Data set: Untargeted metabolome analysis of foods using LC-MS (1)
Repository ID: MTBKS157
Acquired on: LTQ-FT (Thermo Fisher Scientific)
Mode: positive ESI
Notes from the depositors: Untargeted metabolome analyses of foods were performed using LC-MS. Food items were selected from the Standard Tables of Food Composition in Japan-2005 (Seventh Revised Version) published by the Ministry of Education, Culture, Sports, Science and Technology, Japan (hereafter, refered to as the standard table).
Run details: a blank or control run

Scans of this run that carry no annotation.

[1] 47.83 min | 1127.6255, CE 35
{"mz_array": [640.694, 1072.807, 1090.692, 1097.925, 1099.699, 1108.690, 1109.473], "intensity_array": [1866, 1477, 2995, 3010, 9999, 2088, 903]}

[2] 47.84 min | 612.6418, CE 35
{"mz_array": [306.974, 337.029, 356.969, 390.830, 460.784, 475.524, 511.686, 514.063, 549.147, 570.196, 574.005, 589.119, 594.295, 602.571, 606.860], "intensity_array": [5898, 4406, 5102, 8827, 5214, 2483, 2145, 3344, 3396, 3669, 4243, 2815, 9999, 3398, 2990]}

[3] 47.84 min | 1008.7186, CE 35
{"mz_array": [312.924, 551.322, 936.309, 953.610], "intensity_array": [4250, 9999, 7494, 5390]}

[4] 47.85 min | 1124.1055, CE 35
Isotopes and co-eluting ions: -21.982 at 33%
{"mz_array": [551.479, 905.723, 992.103, 1091.708], "intensity_array": [2998, 2807, 2558, 9999]}

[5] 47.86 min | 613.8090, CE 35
{"mz_array": [357.338, 395.374, 406.945, 415.266, 441.005, 470.314, 495.065, 559.399, 566.690, 568.452, 574.287, 584.643, 589.492, 596.005, 604.959], "intensity_array": [1278, 1399, 4416, 1947, 3161, 1684, 3964, 5942, 745, 1307, 2595, 1708, 8300, 9999, 2529]}

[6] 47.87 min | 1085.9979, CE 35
{"mz_array": [318.995, 619.858, 924.338, 1015.854, 1060.920], "intensity_array": [2128, 3010, 4013, 9999, 3001]}

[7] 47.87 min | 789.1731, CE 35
{"mz_array": [469.335], "intensity_array": [9999]}

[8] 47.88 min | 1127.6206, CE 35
{"mz_array": [396.824, 935.205, 1091.449], "intensity_array": [3232, 4296, 9999]}

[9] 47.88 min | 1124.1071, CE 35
{"mz_array": [373.031], "intensity_array": [9999]}

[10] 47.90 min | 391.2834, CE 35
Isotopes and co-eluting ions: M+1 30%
{"mz_array": [136.821, 148.898, 166.918, 167.819, 230.284, 235.020, 252.887, 260.109, 261.062, 261.741, 263.181, 278.969, 280.131, 301.094, 304.111, 306.988, 310.737, 328.304, 351.112, 373.692, 374.955], "intensity_array": [753, 9999, 2710, 4875, 2751, 1736, 502, 2505, 891, 759, 332, 6244, 1965, 1059, 606, 1254, 851, 1833, 3457, 936, 3510]}

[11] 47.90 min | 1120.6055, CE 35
{"mz_array": [430.422, 878.352, 990.261, 1030.898, 1108.569, 1114.845], "intensity_array": [1644, 8280, 7470, 4577, 9999, 5141]}

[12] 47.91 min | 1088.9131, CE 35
{"mz_array": [602.510, 765.383, 874.119, 894.960], "intensity_array": [4372, 7421, 9999, 4660]}

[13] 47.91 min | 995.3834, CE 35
{"mz_array": [647.310, 715.487, 768.164, 827.129, 858.141, 922.794], "intensity_array": [4113, 4011, 784, 3357, 9999, 2453]}

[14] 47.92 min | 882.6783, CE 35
{"mz_array": [382.766, 734.161, 779.606, 818.230, 837.055, 837.773, 854.559, 873.304], "intensity_array": [2717, 7040, 1471, 3359, 8866, 9999, 8774, 7919]}

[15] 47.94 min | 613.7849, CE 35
{"mz_array": [311.470, 432.939], "intensity_array": [2636, 9999]}

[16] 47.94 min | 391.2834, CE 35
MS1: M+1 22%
{"mz_array": [148.952, 261.086, 278.981, 280.069, 329.362, 343.133, 346.937, 349.313, 351.129, 364.996, 374.887], "intensity_array": [9999, 9062, 9633, 4975, 7714, 2008, 3498, 6782, 6757, 8051, 5829]}

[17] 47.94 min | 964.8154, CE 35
{"mz_array": [499.320, 780.065, 874.252], "intensity_array": [9999, 6572, 3621]}

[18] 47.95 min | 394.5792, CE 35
{"mz_array": [149.939, 155.069, 229.180, 259.187, 268.305, 271.235, 277.904, 298.151, 306.318, 322.309, 327.204, 333.219, 334.171, 341.214, 345.170, 348.230, 349.179, 352.147, 353.050, 359.022, 375.889, 377.304], "intensity_array": [2983, 1593, 1297, 2104, 663, 1145, 2502, 1219, 3344, 1213, 2193, 2785, 707, 722, 1413, 910, 3281, 626, 2243, 3144, 3752, 9999]}

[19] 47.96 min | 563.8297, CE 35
{"mz_array": [175.208, 255.182, 313.209, 330.126, 428.882, 511.603, 517.928, 528.337, 529.535, 545.638, 547.324], "intensity_array": [1411, 3620, 6938, 3081, 1655, 1940, 5087, 2644, 6230, 9999, 3571]}

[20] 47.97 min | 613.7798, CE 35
{"mz_array": [241.116, 265.296, 371.134, 417.202, 419.511, 430.449, 479.392, 485.131, 508.312, 511.168, 555.949, 557.785, 567.209, 568.636, 569.424, 574.388, 575.980, 577.911, 583.848, 595.686, 601.470], "intensity_array": [1643, 929, 2225, 3542, 873, 2265, 2037, 1047, 909, 1159, 346, 721, 381, 962, 1047, 1982, 1793, 875, 1556, 9999, 1437]}

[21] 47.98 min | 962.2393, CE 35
{"mz_array": [253.355, 771.973, 819.045, 925.632], "intensity_array": [3369, 5468, 8310, 9999]}

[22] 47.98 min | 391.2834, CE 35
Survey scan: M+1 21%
{"mz_array": [144.821, 148.978, 149.930, 167.842, 192.856, 220.209, 230.770, 279.020, 280.023, 319.381, 333.052, 338.736, 343.265, 350.944, 356.740, 361.277, 373.854, 374.462], "intensity_array": [1041, 9999, 7143, 5800, 1655, 1994, 903, 6342, 4477, 1457, 2353, 653, 4797, 623, 7016, 3112, 5507, 2214]}

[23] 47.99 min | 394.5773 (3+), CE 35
{"mz_array": [119.043, 125.123, 177.114, 209.234, 263.321, 266.315, 288.437, 291.286, 330.775, 331.473, 337.232, 338.996, 348.183, 349.283, 350.985, 353.825, 359.229, 376.179, 377.210, 378.851, 381.570, 456.970], "intensity_array": [911, 797, 1766, 719, 1348, 1540, 1001, 2169, 2157, 1087, 2344, 2666, 1487, 863, 1966, 1058, 2995, 8100, 9999, 1689, 1106, 767]}

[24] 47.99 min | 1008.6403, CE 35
{"mz_array": [489.550, 989.927], "intensity_array": [7924, 9999]}

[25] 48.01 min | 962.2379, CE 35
{"mz_array": [641.863, 925.735, 944.275], "intensity_array": [2744, 2457, 9999]}

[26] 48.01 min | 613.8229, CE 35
{"mz_array": [338.351, 486.202, 581.273], "intensity_array": [3149, 9999, 7392]}

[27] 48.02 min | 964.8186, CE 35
{"mz_array": [724.592, 787.657, 860.973, 867.861, 904.828, 905.745, 918.049, 941.838, 962.571], "intensity_array": [4191, 4453, 2108, 8232, 4240, 9999, 3591, 4235, 5942]}

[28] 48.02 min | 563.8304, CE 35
{"mz_array": [196.804, 233.176, 237.054, 309.255, 312.922, 321.318, 452.206, 493.151, 517.044, 527.315, 543.553, 545.077, 546.194, 547.626, 554.602], "intensity_array": [3330, 1772, 7734, 5610, 2418, 3906, 4467, 2607, 1280, 9999, 6288, 3735, 8656, 1927, 6318]}

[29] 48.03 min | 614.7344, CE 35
{"mz_array": [310.376, 443.961, 472.026, 485.188, 514.941, 535.042, 556.678, 573.161, 579.341, 596.658, 610.531], "intensity_array": [2802, 9198, 2489, 1363, 2173, 1676, 1997, 1361, 4338, 9901, 9999]}

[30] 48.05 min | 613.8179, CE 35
{"mz_array": [269.062, 325.289, 353.283, 397.127, 412.002, 439.247, 458.268, 483.172, 485.729, 505.733, 542.007, 566.454, 567.194, 576.849, 590.475, 596.528, 599.719], "intensity_array": [891, 1758, 1191, 6264, 1791, 1792, 5200, 2500, 1169, 1994, 2597, 3664, 1261, 9999, 3923, 6386, 4724]}

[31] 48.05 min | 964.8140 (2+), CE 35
{"mz_array": [1005.752, 1017.351, 1788.700, 1873.021, 1920.572, 1928.013], "intensity_array": [299, 519, 9999, 485, 274, 1139]}

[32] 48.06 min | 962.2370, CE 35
{"mz_array": [792.067, 793.948, 853.823, 890.786, 923.826], "intensity_array": [7621, 7240, 7153, 7553, 9999]}

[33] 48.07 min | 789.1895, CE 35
{"mz_array": [728.873, 745.814, 748.129, 750.882, 754.213, 761.623, 771.583, 774.168, 774.794], "intensity_array": [2907, 4428, 9999, 5517, 5122, 1977, 8188, 7392, 2641]}

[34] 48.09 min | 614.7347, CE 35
{"mz_array": [415.856, 462.016, 500.684, 544.095, 569.520, 570.783, 578.719, 579.665, 596.075, 597.483], "intensity_array": [2015, 1186, 1097, 1741, 2352, 1002, 997, 9999, 3034, 3913]}

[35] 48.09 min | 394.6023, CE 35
{"mz_array": [125.159, 206.158, 226.255, 228.014, 251.246, 256.783, 279.020, 309.287, 320.323, 323.226, 337.318, 341.200, 345.116, 348.722, 352.881, 353.883, 358.329, 359.150, 363.958, 375.712, 377.090, 382.772], "intensity_array": [637, 406, 842, 577, 1318, 603, 432, 578, 715, 1200, 641, 1146, 1604, 4201, 635, 716, 1415, 2225, 704, 1052, 9999, 780]}

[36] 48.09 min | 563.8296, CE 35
{"mz_array": [313.208, 339.951, 482.050, 499.317, 510.613, 518.012, 531.944, 546.392, 551.601], "intensity_array": [3838, 3476, 6244, 9809, 9135, 3488, 8691, 5854, 9999]}

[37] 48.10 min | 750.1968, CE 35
{"mz_array": [310.018, 528.001, 570.012, 634.198, 705.434, 708.898, 712.112, 713.314, 732.867], "intensity_array": [2326, 6303, 6552, 5136, 8422, 4589, 9999, 3715, 4433]}

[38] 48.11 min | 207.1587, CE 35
{"mz_array": [88.989, 116.960, 132.919, 145.138, 151.050, 178.995, 188.931, 198.798], "intensity_array": [1437, 251, 4653, 3562, 9999, 306, 285, 227]}

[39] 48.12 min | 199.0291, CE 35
{"mz_array": [68.947, 72.100, 74.058, 78.876, 81.097, 82.915, 83.944, 93.103, 95.000, 96.950, 98.127, 105.946, 107.044, 113.858, 120.998, 135.081, 136.972, 157.953, 163.054, 177.997, 181.151, 189.946], "intensity_array": [592, 472, 576, 1015, 272, 558, 541, 807, 370, 578, 568, 363, 2558, 609, 1145, 259, 323, 9999, 540, 1228, 2661, 245]}

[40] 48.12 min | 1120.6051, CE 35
{"mz_array": [565.895, 654.290, 790.115, 1102.855], "intensity_array": [9999, 6948, 7612, 5214]}

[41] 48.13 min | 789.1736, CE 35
{"mz_array": [367.090, 609.729, 754.102], "intensity_array": [1953, 9999, 3108]}

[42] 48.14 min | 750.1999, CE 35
{"mz_array": [317.909, 461.263, 653.921, 732.528, 733.480, 735.827], "intensity_array": [2378, 9999, 3972, 4304, 4780, 2008]}

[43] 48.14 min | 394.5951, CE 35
{"mz_array": [141.974, 187.009, 235.201, 237.232, 266.901, 277.265, 281.034, 290.142, 305.024, 331.251, 334.852, 367.149, 376.132, 377.251], "intensity_array": [1412, 1650, 1747, 1039, 1974, 2464, 978, 1899, 1075, 375, 2561, 952, 4899, 9999]}

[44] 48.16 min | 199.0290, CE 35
{"mz_array": [68.989, 71.908, 81.007, 82.898, 86.062, 92.922, 94.998, 96.958, 100.025, 106.903, 111.087, 113.966, 121.098, 125.098, 127.917, 135.087, 138.858, 157.985, 163.037, 169.199, 181.099, 189.829], "intensity_array": [462, 458, 672, 1293, 434, 1061, 749, 1766, 613, 820, 1068, 967, 1415, 893, 731, 606, 433, 9999, 1152, 401, 4372, 397]}

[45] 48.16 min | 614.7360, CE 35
{"mz_array": [155.890, 514.317, 571.015, 587.512, 596.570, 597.289], "intensity_array": [1518, 4301, 3322, 9999, 2766, 4465]}

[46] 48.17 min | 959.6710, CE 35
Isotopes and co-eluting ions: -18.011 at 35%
{"mz_array": [455.779, 463.224, 572.828, 614.743, 705.190, 821.761, 875.878, 896.861, 915.711, 921.137, 925.155, 942.137], "intensity_array": [4072, 2003, 3032, 2156, 1561, 1778, 1527, 931, 4292, 9999, 2507, 1210]}

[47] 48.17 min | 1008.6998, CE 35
{"mz_array": [612.214, 797.605, 832.896], "intensity_array": [9999, 6220, 7494]}

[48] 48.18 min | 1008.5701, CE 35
{"mz_array": [939.140], "intensity_array": [9999]}

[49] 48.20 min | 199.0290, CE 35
{"mz_array": [70.933, 80.954, 82.936, 92.986, 94.939, 97.030, 100.113, 105.977, 108.128, 110.947, 122.111, 128.125, 139.117, 153.028, 154.854, 157.971, 181.159], "intensity_array": [729, 227, 228, 1535, 1310, 1102, 280, 405, 310, 1531, 337, 330, 655, 283, 385, 9999, 1255]}

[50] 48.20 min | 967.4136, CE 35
{"mz_array": [469.438, 762.072, 830.026, 853.092, 898.942, 920.810, 931.230, 935.359, 949.411, 950.025, 952.484], "intensity_array": [3042, 2590, 2942, 1031, 2990, 1968, 2395, 9813, 9999, 2729, 3603]}

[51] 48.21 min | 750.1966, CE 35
{"mz_array": [460.172, 637.496, 731.241], "intensity_array": [4602, 3823, 9999]}

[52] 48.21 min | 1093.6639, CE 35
{"mz_array": [1075.030], "intensity_array": [9999]}

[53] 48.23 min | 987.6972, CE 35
{"mz_array": [441.321, 711.113, 774.863, 861.225, 898.576, 956.006, 970.480], "intensity_array": [2888, 1351, 8236, 1434, 4438, 9999, 4138]}

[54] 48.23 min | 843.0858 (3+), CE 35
{"mz_array": [1876.366, 1914.765, 1931.693, 1934.138, 1935.912, 1937.772, 1942.070, 1945.815, 1952.954, 1958.451, 1962.118, 1965.617, 1966.770, 1971.297, 1983.202, 1983.968, 1984.659, 1987.987, 1989.331, 1994.408, 1997.930, 1999.839], "intensity_array": [1488, 1994, 3112, 971, 1792, 1883, 4323, 1442, 2575, 1921, 1057, 1157, 2541, 1104, 5082, 1836, 9999, 1211, 3513, 3371, 1533, 2783]}

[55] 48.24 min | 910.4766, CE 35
{"mz_array": [369.120, 547.195, 589.668, 672.491, 768.084, 846.371, 873.843, 887.766, 892.810, 896.522, 899.534, 900.374], "intensity_array": [3313, 1638, 2337, 3715, 5131, 4008, 3137, 8476, 5141, 9999, 3132, 4985]}

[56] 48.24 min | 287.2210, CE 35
{"mz_array": [101.054, 134.931, 155.004, 159.142, 168.876, 173.012, 174.985, 185.052, 221.217, 222.973, 225.193, 227.104, 228.827, 229.849, 243.287, 244.947, 245.978, 255.273, 256.126, 269.142, 269.961, 276.883], "intensity_array": [631, 651, 544, 292, 358, 476, 732, 247, 271, 507, 1782, 525, 497, 972, 324, 1030, 2334, 457, 271, 9999, 920, 369]}

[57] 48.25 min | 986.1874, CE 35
{"mz_array": [382.190, 487.871, 493.523, 582.450, 676.703, 703.434, 750.541, 842.874, 864.110, 881.417, 937.423, 948.755, 950.152, 969.184], "intensity_array": [3586, 7992, 1809, 3066, 7851, 9999, 2863, 9101, 6240, 2986, 4519, 1649, 3864, 1341]}

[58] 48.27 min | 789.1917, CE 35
{"mz_array": [323.099, 421.915, 663.288, 689.588, 732.831, 757.905, 771.128], "intensity_array": [4582, 2673, 1647, 2068, 3335, 9999, 2959]}

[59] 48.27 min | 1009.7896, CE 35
{"mz_array": [922.605], "intensity_array": [9999]}

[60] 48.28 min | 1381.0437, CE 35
{"mz_array": [631.870, 662.644], "intensity_array": [5097, 9999]}
